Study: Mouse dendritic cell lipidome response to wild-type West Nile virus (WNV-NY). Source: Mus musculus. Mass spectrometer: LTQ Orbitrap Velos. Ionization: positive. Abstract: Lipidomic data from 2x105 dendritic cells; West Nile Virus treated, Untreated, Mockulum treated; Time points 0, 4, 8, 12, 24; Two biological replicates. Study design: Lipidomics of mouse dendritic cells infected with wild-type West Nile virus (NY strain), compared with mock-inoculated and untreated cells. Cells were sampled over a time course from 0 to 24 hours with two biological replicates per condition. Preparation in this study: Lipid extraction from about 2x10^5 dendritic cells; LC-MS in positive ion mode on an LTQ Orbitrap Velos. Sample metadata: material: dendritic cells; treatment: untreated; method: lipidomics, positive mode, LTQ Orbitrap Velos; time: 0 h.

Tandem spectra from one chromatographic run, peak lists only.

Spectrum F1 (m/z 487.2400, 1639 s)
	217.1545 4.8
	235.1405 59.1
	281.0645 100.0
	281.7413 4.8
	431.2693 22.7

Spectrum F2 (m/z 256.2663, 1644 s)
	83.0396 6.4
	88.1241 61.7
	95.0878 9.1
	96.1017 6.5
	102.1187 34.9
	115.1130 6.8
	130.1141 7.3
	138.1208 4.9
	139.1021 4.1
	142.0319 6.7
	144.1646 28.6
	149.1446 6.7
	153.1275 18.4
	157.1092 5.6
	163.1286 5.0
	172.1663 42.5
	179.9532 11.9
	184.1967 4.3
	186.2320 5.0
	196.1702 22.7
	200.0970 4.8
	201.1369 32.0
	202.1424 25.9
	219.2660 11.0
	220.1576 24.9
	221.2728 8.6
	224.2251 43.1
	237.2925 15.5
	238.2634 100.0
	239.1558 41.7

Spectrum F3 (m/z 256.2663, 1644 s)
	83.0752 6.5
	88.0574 62.5
	116.1278 30.0
	125.0715 14.7
	144.1212 9.2
	149.1752 5.1
	164.1109 4.2
	178.2273 10.2
	182.1758 7.5
	195.1527 4.7
	199.1868 10.7
	200.2388 17.1
	209.1974 6.0
	214.2300 6.3
	220.2068 22.6
	221.2499 12.1
	224.0474 5.2
	228.2337 9.1
	238.2165 100.0
	239.2559 16.6

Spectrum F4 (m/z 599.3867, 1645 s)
	183.1570 4.9
	313.3331 4.7
	318.1135 9.9
	319.2356 6.8
	320.1617 8.2
	342.2615 4.8
	399.3753 4.0
	400.1726 6.0
	470.2010 100.0
	526.2939 71.8
	539.2203 5.8
	542.2623 4.5
	543.3174 27.0
	568.4620 4.2
	581.4548 18.5
	582.3969 27.1
	586.5363 5.4
	590.8994 12.3

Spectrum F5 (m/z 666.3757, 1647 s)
	271.2085 6.4
	279.1172 8.5
	335.1804 10.9
	433.1586 4.3
	453.1273 7.1
	509.1903 38.3
	565.2539 17.7
	621.3164 100.0

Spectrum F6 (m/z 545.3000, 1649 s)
	96.9229 9.4
	105.0489 8.9
	235.1111 35.1
	254.1771 11.2
	261.0752 9.8
	264.8800 9.1
	281.0724 31.3
	282.1076 12.4
	428.9389 10.0
	487.2433 100.0
	489.2214 49.2

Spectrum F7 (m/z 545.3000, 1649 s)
	487.2428 100.0
	489.2924 11.9
	527.4283 9.6

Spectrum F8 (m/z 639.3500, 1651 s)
	147.1185 9.1
	148.1215 6.5
	239.0498 6.1
	331.1340 7.0
	337.0268 25.0
	338.0298 24.0
	339.0318 19.4
	393.0899 18.6
	394.0936 33.4
	395.0952 27.4
	433.1599 4.0
	470.1262 8.4
	471.1284 11.1
	526.1882 30.4
	527.1912 59.2
	582.2498 21.7
	583.2541 100.0

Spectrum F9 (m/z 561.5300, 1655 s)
	169.0463 4.2
	195.2497 6.7
	245.1920 7.2
	246.2227 8.7
	264.2668 21.6
	265.2138 6.4
	280.2160 100.0
	281.2235 73.7
	282.2883 93.2
	284.2528 5.1
	318.2225 12.1
	331.0842 31.7
	333.1956 8.2
	361.3434 6.0
	367.8539 4.2
	421.8418 7.2
	441.3467 5.2
	449.2054 4.3
	451.4583 5.9
	473.2585 5.7
	484.4311 5.3
	488.5390 15.6
	500.5485 7.0
	503.6572 5.6
	505.1257 93.9
	506.2040 15.7
	507.6811 4.4
	523.4828 5.8
	526.7230 7.5
	529.5645 5.3
	543.5167 21.1
	544.5569 29.6

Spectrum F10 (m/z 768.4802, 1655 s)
	177.1714 4.1
	281.3030 6.8
	375.2952 9.0
	376.2331 11.6
	431.2978 15.2
	432.2314 25.1
	433.2837 17.3
	487.3792 51.6
	488.3369 100.0
	489.3104 74.4
	495.5089 18.6
	509.4797 21.4
	523.5775 36.2
	537.6436 5.0
	551.5540 8.1
	627.6742 14.7
	681.5243 4.9
	723.7489 6.7
	750.4712 12.1
	751.4509 8.8
	752.2277 4.3
	760.2301 6.1

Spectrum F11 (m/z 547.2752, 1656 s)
	195.1577 5.4
	254.1514 4.4
	275.1758 13.8
	280.2967 5.8
	292.2268 72.3
	293.2433 7.8
	318.1632 4.3
	319.1024 4.4
	459.3927 6.8
	469.3792 5.5
	483.6956 4.2
	485.9553 5.9
	487.4884 8.7
	489.1997 27.2
	491.2427 15.5
	500.7752 5.8
	503.4146 4.2
	519.4135 6.9
	529.1577 23.5
	530.2842 100.0

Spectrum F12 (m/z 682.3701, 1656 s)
	101.0612 4.4
	112.0768 7.8
	159.0222 24.2
	176.0491 8.6
	200.0489 6.9
	206.0597 73.6
	211.0536 13.2
	215.0850 26.4
	219.1765 4.8
	224.0711 7.3
	227.0855 34.8
	256.1122 89.5
	270.0320 4.7
	271.1484 5.6
	283.1486 100.0
	312.1754 48.0
	337.0280 7.3
	371.2020 56.8
	387.1982 5.2
	393.0899 9.0
	399.1517 5.2
	402.1263 6.5
	412.2280 19.5
	429.1634 6.6
	430.2405 11.7
	458.1930 9.5
	476.1973 4.4
	525.1841 25.6
	581.2491 65.8
	637.3137 10.4

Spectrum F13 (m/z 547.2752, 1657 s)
	219.2068 5.9
	252.9952 5.8
	266.0706 4.6
	275.3318 12.3
	292.1947 87.6
	293.0974 6.4
	309.3727 10.1
	311.2490 15.2
	339.3047 5.9
	353.2201 7.3
	416.4928 5.2
	428.4798 4.3
	435.2670 4.7
	459.4419 6.4
	487.5368 11.2
	489.2697 24.9
	491.3101 21.6
	503.2892 10.0
	511.4673 5.2
	515.5366 6.9
	519.7259 5.8
	529.5074 83.9
	530.4666 100.0
	531.2984 4.8
	538.9005 15.2

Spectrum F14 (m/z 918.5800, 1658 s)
	311.3274 23.6
	418.4471 6.0
	581.3761 6.7
	582.4669 4.4
	637.4893 42.6
	638.3633 73.4
	639.3782 100.0
	680.3872 5.6
	702.4624 4.6
	747.3831 4.1
	874.7732 8.7
	899.9023 10.3
	900.7275 12.4
	901.7466 12.3

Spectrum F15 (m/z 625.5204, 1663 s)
	172.2074 4.3
	277.3114 7.4
	294.1676 28.5
	296.2879 6.5
	346.3396 4.9
	418.2516 6.5
	419.2958 9.4
	467.5134 40.2
	513.2745 4.0
	569.2877 19.4
	589.6455 16.6
	593.3013 15.9
	607.5607 100.0
	608.6149 12.5
	616.7189 14.3

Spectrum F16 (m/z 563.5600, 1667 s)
	233.1170 17.0
	251.2069 12.8
	263.2392 26.2
	265.1287 13.8
	268.9738 10.5
	280.2477 87.4
	281.1831 20.0
	282.2848 33.7
	283.1768 17.9
	307.2863 11.5
	313.3916 16.3
	332.3064 19.1
	333.1694 15.2
	379.1884 14.5
	381.4066 11.2
	423.2165 11.7
	445.4659 22.2
	449.3549 14.1
	465.4066 12.1
	475.9950 19.0
	489.4792 12.1
	491.3705 59.3
	503.3936 55.2
	504.2373 13.3
	505.4061 14.3
	507.2198 31.0
	508.2009 14.7
	527.3770 41.8
	528.6648 17.5
	531.5134 20.0
	533.3936 30.2
	535.8432 17.3
	545.4591 80.4
	546.5295 100.0
	552.1151 11.1
	554.9413 24.5

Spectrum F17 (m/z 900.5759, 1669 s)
	223.1087 11.7
	335.2010 11.3
	369.3346 13.1
	412.1458 5.8
	434.3930 4.5
	450.4494 5.1
	453.1580 6.5
	509.2072 17.7
	545.4883 4.7
	556.4840 5.2
	565.2144 39.1
	571.4543 5.0
	573.6140 4.7
	580.5791 6.9
	601.5966 26.8
	602.6394 6.0
	614.3062 5.0
	621.3902 100.0
	622.1073 4.4
	665.3721 10.4
	666.4932 6.9
	682.1870 6.4
	699.1198 4.4
	844.8660 17.5
	854.8064 10.5
	856.5559 7.5
	882.8140 18.1
	883.4756 12.4
	884.2180 9.3

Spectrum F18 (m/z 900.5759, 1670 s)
	291.2596 5.9
	369.2188 4.7
	445.9999 5.9
	469.5259 8.4
	484.8043 4.5
	490.4526 7.4
	492.3005 6.2
	552.3632 5.0
	558.4943 4.0
	565.3907 18.2
	601.6428 13.6
	616.4327 5.9
	620.4274 11.7
	621.4515 100.0
	632.6631 8.3
	640.0820 4.8
	659.6608 19.4
	682.3958 6.1
	732.7809 13.9
	754.4281 10.2
	811.1440 7.2
	843.8197 11.5
	844.5692 69.2
	845.5444 9.9
	849.7084 12.0
	856.2114 6.2
	865.8922 4.0
	882.4380 13.5
	883.8188 12.4

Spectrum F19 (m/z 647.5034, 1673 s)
	194.0926 4.9
	250.1921 4.5
	279.1817 4.7
	280.1776 46.9
	318.2934 54.8
	320.2962 8.3
	333.2652 8.9
	334.3190 5.1
	350.2644 100.0
	352.2724 21.0
	408.3419 4.3
	422.2718 8.4
	479.3830 10.1
	493.4286 16.9

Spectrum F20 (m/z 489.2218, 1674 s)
	117.0112 9.0
	137.0740 6.7
	147.0215 4.4
	165.0329 2.9
	169.9908 1.8
	189.1052 5.4
	214.1833 2.4
	219.1170 9.0
	235.1124 1.9
	236.1165 2.9
	237.1286 3.3
	253.0786 2.4
	281.0739 2.0
	283.0892 23.9
	295.2900 1.7
	297.1259 2.8
	321.0313 7.2
	353.1912 4.7
	377.0953 29.6
	379.0735 1.7
	419.0033 2.2
	433.1588 39.4
	472.3912 1.8
	489.2197 100.0

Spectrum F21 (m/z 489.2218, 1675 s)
	283.1401 8.7
	377.1406 56.9
	432.2592 4.2
	433.2144 100.0
	471.3997 4.4

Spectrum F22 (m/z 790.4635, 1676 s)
	302.2608 50.3
	511.2698 100.0
	519.6270 7.4
	547.6097 4.2
	605.7338 12.9
	639.4730 5.7
	680.3772 9.8
	772.5338 13.6
	773.5326 6.8

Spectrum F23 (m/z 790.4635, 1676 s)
	302.2647 47.1
	455.1273 8.3
	471.2175 4.7
	511.2324 100.0
	519.5511 4.5
	605.6887 7.4
	639.3868 6.3
	680.4929 10.4
	702.4558 5.7
	771.8242 5.8
	772.6337 4.2
	773.6550 7.1

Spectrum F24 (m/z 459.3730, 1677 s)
	109.1018 20.2
	115.9997 16.1
	119.8750 16.6
	123.0585 78.5
	180.1411 27.0
	183.2037 21.0
	189.1052 46.2
	197.1674 48.4
	225.0705 58.2
	253.0775 100.0
	308.2715 17.8
	337.6619 18.6
	441.3459 22.8

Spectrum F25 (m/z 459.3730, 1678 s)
	123.0744 5.5
	163.1453 8.1
	177.1829 6.6
	180.1902 10.3
	225.1260 10.3
	237.1506 4.2
	239.2918 5.0
	253.1446 9.5
	281.2649 4.6
	292.3015 5.3
	311.2066 6.3
	319.2692 13.9
	327.2551 6.2
	343.2801 4.5
	347.2316 4.6
	358.2992 4.4
	367.3110 4.3
	371.3336 4.7
	383.3688 5.4
	385.1997 16.3
	386.3197 5.8
	387.3539 26.1
	399.4151 5.1
	402.2953 6.1
	403.2989 19.3
	409.6772 5.6
	413.4571 5.7
	415.4102 9.6
	423.5046 11.1
	431.4949 7.4
	441.4134 100.0
	442.4327 35.6

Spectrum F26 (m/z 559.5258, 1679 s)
	245.2665 10.5
	263.2151 13.9
	280.3010 100.0
	402.4340 4.7
	507.6786 6.0
	524.6819 9.1
	525.5681 8.8
	542.6163 67.7

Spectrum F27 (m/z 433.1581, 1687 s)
	215.0854 4.7
	222.9776 5.6
	244.9679 6.5
	279.0976 15.8
	321.0013 21.9
	335.1335 18.2
	346.2594 12.9
	377.0868 100.0
	415.3098 5.3
	416.3607 7.4

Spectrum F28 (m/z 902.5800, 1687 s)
	492.5191 4.3
	526.3124 5.0
	560.4569 5.2
	563.4929 4.7
	601.6390 7.5
	603.5829 100.0
	604.2692 7.2
	622.3405 5.1
	623.4432 6.0
	657.7188 4.4
	696.3969 4.5
	800.7662 4.3
	834.6281 7.0
	846.6248 6.8
	856.3733 5.2
	858.5850 7.3
	873.0033 6.8
	885.8641 20.7

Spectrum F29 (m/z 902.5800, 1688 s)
	197.1116 4.5
	327.8557 4.9
	341.4080 6.9
	431.3980 4.1
	510.2527 5.9
	575.4496 5.9
	577.7670 4.8
	603.6633 100.0
	612.0413 4.8
	621.4435 7.2
	622.5559 11.1
	623.4142 30.9
	646.4729 6.6
	682.3705 4.1
	696.4663 5.7
	700.5707 4.5
	733.7534 5.3
	754.6412 4.6
	769.6466 7.1
	788.5635 7.8
	843.0433 4.5
	846.6652 6.3
	855.6104 4.4
	870.8335 9.4
	874.2666 6.4
	884.9941 13.8
	885.8822 36.5

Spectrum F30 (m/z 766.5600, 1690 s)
	375.1416 7.2
	431.2114 26.3
	487.2447 100.0
	766.5575 7.3
